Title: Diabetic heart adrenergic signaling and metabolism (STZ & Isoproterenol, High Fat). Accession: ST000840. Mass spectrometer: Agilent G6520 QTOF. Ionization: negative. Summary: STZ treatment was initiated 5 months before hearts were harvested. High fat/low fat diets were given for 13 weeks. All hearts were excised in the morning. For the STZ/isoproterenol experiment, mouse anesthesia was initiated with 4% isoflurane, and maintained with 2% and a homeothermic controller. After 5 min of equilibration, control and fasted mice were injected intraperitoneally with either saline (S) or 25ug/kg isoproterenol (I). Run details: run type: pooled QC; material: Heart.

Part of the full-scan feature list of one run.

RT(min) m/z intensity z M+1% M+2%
19.29 618.063 1.2e3 - - -
19.29 457.052 9.4e2 - - -
19.29 536.077 9.3e2 - - -
19.31 422.991 2.9e3 - - -
19.31 305.031 1.3e3 - - -
19.33 78.954 4.3e3 - - -
19.33 300.035 4.0e3 1 15 -
19.33 351.039 2.2e3 1 18 -
19.33 587.086 2.1e3 - - -
19.33 424.955 1.9e3 - - -
19.33 371.003 1.1e3 - - -
19.33 247.042 9.0e2 - - -
19.34 366.951 1.3e3 - - -
19.34 334.938 1.1e3 - - -
19.34 380.958 1.1e3 - - -
19.34 274.969 1.0e3 - - -
19.36 243.020 2.8e3 - - -
19.36 404.922 2.5e3 1 21 18
19.36 208.941 2.3e3 - - -
19.36 364.988 2.2e3 - - -
19.36 391.554 1.8e3 - - -
19.36 252.998 1.0e3 - - -
19.36 214.957 9.9e2 - - -
19.38 386.918 2.9e3 - - -
19.38 529.082 2.2e3 - - -
19.38 290.930 1.8e3 - - -
19.38 822.077 1.5e3 1 40 -
19.38 452.997 1.1e3 - - -
19.38 334.932 9.6e2 - - -
19.38 365.047 9.4e2 - - -
19.39 437.041 2.2e3 - - -
19.39 152.983 1.0e3 - - -
19.41 431.018 4.1e3 - - -
19.41 807.097 2.4e3 - - -
19.41 453.003 1.2e3 - - -
19.41 392.058 9.3e2 - - -
19.41 251.044 8.5e2 - - -
19.43 172.997 4.2e3 - - -
19.43 129.012 1.7e3 - - -
19.43 495.043 1.2e3 - - -
19.44 435.048 2.3e3 1 33 -
19.44 111.001 2.0e3 - - -
19.44 136.926 1.4e3 - - -
19.44 264.027 1.3e3 - - -
19.44 321.035 1.2e3 - - -
19.44 549.036 8.5e2 - - -
19.46 519.031 3.5e3 1 15 -
19.46 481.026 2.5e3 - - -
19.46 513.023 2.2e3 1 25 22
19.46 554.092 1.9e3 - - -
19.46 336.984 1.9e3 - - -
19.46 332.958 1.3e3 - - -
19.46 160.953 1.2e3 - - -
19.46 541.012 1.1e3 - - -
19.46 526.977 8.5e2 - - -
19.48 511.003 2.2e3 - - -
19.48 168.980 1.5e3 - - -
19.48 414.963 1.3e3 - - -
19.48 318.965 1.1e3 - - -
19.48 280.991 9.6e2 - - -
19.49 198.989 2.7e3 - - -
19.49 316.965 2.5e3 - - -
19.49 231.005 1.7e3 - - -
19.49 642.111 1.1e3 - - -
19.49 302.932 9.0e2 - - -
19.49 408.265 8.6e2 - - -
19.51 134.039 2.9e3 - - -
19.51 206.058 2.7e3 - - -
19.52 295.083 9.1e2 - - -
19.54 255.220 1.9e3 - - -
19.54 552.078 1.4e3 - - -
19.54 174.942 1.3e3 - - -
19.54 564.029 1.1e3 - - -
19.54 275.010 8.6e2 - - -
19.56 356.976 1.8e3 - - -
19.56 188.950 1.4e3 - - -
19.56 116.956 8.6e2 - - -
19.57 266.927 4.0e3 - - -
19.57 664.094 3.5e3 1 33 -
19.57 110.979 2.2e3 - - -
19.57 1112.949 1.0e3 - - -
19.59 324.931 3.1e3 - - -
19.59 330.878 8.7e2 - - -
19.59 455.050 8.6e2 - - -
19.61 118.935 4.7e3 - - -
19.61 252.903 3.8e3 - - -
19.61 291.070 3.4e3 1 17 -
19.61 134.905 2.0e3 - - -
19.61 272.871 1.5e3 - - -
19.61 174.938 1.4e3 - - -
19.61 216.899 1.0e3 - - -
19.62 194.897 2.6e3 - - -
19.62 143.040 8.6e2 - - -
19.64 343.982 3.1e3 - - -
19.64 747.043 8.6e2 - - -
19.66 236.012 3.6e3 - - -
19.66 478.964 2.6e3 1 26 -
19.66 731.068 1.9e3 - - -
19.66 400.989 1.8e3 - - -
19.66 344.994 1.7e3 - - -
19.66 420.977 1.2e3 - - -
19.66 382.977 8.9e2 - - -
19.67 504.055 1.6e3 - - -
19.67 661.103 1.2e3 1 53 -
19.67 138.973 1.1e3 - - -
19.67 338.035 1.0e3 - - -
19.69 671.058 3.0e3 1 30 26
19.69 386.017 2.0e3 - - -
19.69 504.060 1.7e3 - - -
19.69 615.119 1.7e3 1 31 -
19.69 128.027 1.4e3 - - -
19.69 380.968 1.0e3 - - -
19.71 230.010 2.4e3 - - -
19.71 247.036 1.7e3 - - -
19.71 935.151 1.2e3 1 47 -
19.71 489.254 9.8e2 - - -
19.71 687.029 8.9e2 - - -
19.72 272.076 4.0e3 - - -
19.72 655.084 3.8e3 1 32 17
19.72 270.929 1.8e3 - - -
19.72 295.080 1.2e3 - - -
19.74 287.937 2.7e3 - - -
19.74 197.947 1.2e3 - - -
19.74 354.028 1.1e3 - - -
19.74 116.956 9.0e2 - - -
19.76 198.944 4.6e3 - - -
19.76 366.912 3.5e3 - - -
19.76 336.884 1.8e3 - - -
19.76 348.902 1.5e3 - - -
19.76 693.041 1.2e3 - - -
19.76 365.915 8.9e2 - - -
19.77 455.080 2.4e3 1 28 -
19.77 196.893 1.2e3 - - -
19.77 257.913 9.8e2 - - -
19.81 208.924 4.1e3 - - -
19.81 138.933 1.2e3 - - -
19.82 234.910 2.8e3 - - -
19.82 214.903 1.4e3 - - -
19.82 173.948 1.3e3 - - -
19.82 643.093 1.3e3 - - -
19.82 310.885 1.1e3 - - -
19.82 312.892 9.6e2 - - -
19.84 258.909 3.5e3 - - -
19.84 233.913 3.1e3 - - -
19.84 292.878 2.5e3 1 15 25
19.84 136.928 2.2e3 - - -
19.84 210.920 1.7e3 - - -
19.84 364.877 8.7e2 - - -
19.86 489.259 9.3e2 - - -
19.89 449.270 9.0e2 - - -
19.91 245.000 3.8e3 - - -
19.91 200.974 8.6e2 - - -
19.92 230.986 4.5e3 - - -
19.92 245.001 3.9e3 - - -
19.96 419.972 3.1e3 - - -
19.96 445.966 1.4e3 - - -
19.96 324.932 1.0e3 - - -
19.97 579.968 4.5e3 - - -
19.97 369.024 3.3e3 - - -
19.97 358.078 2.0e3 - - -
19.97 390.003 1.6e3 - - -
19.97 423.013 1.6e3 - - -
19.97 383.042 1.3e3 - - -
19.97 513.024 1.1e3 - - -
19.97 657.941 1.1e3 - - -
19.97 563.952 1.0e3 - - -
19.99 428.030 2.7e3 - - -
19.99 150.971 1.7e3 - - -
19.99 432.003 1.5e3 - - -
19.99 435.049 1.1e3 - - -
19.99 562.957 1.1e3 - - -
19.99 441.953 1.0e3 - - -
19.99 540.095 1.0e3 - - -
19.99 1078.107 9.4e2 - - -
19.99 773.035 8.6e2 - - -
20.01 360.060 2.9e3 - - -
20.01 426.003 2.2e3 - - -
20.01 737.057 1.7e3 - - -
20.01 421.968 1.5e3 - - -
20.01 581.964 1.3e3 - - -
20.01 372.037 1.2e3 - - -
20.01 639.931 1.1e3 - - -
20.01 775.029 1.0e3 - - -
20.01 696.103 8.7e2 - - -
20.01 1063.127 8.7e2 - - -
20.02 450.014 3.7e3 1 25 -
20.02 730.092 1.4e3 - - -
20.02 707.116 9.1e2 - - -
20.02 135.040 8.9e2 - - -
20.04 561.956 3.5e3 - - -
20.04 753.050 2.4e3 1 39 -
20.04 704.126 2.4e3 1 31 21
20.04 1062.130 2.2e3 1 38 -
20.04 580.967 1.5e3 - - -
20.04 653.116 1.5e3 - - -
20.04 138.971 1.3e3 - - -
20.04 1040.143 1.3e3 1 43 -
20.04 192.981 1.3e3 - - -
20.04 701.080 1.2e3 - - -
20.06 343.980 3.3e3 1 20 -
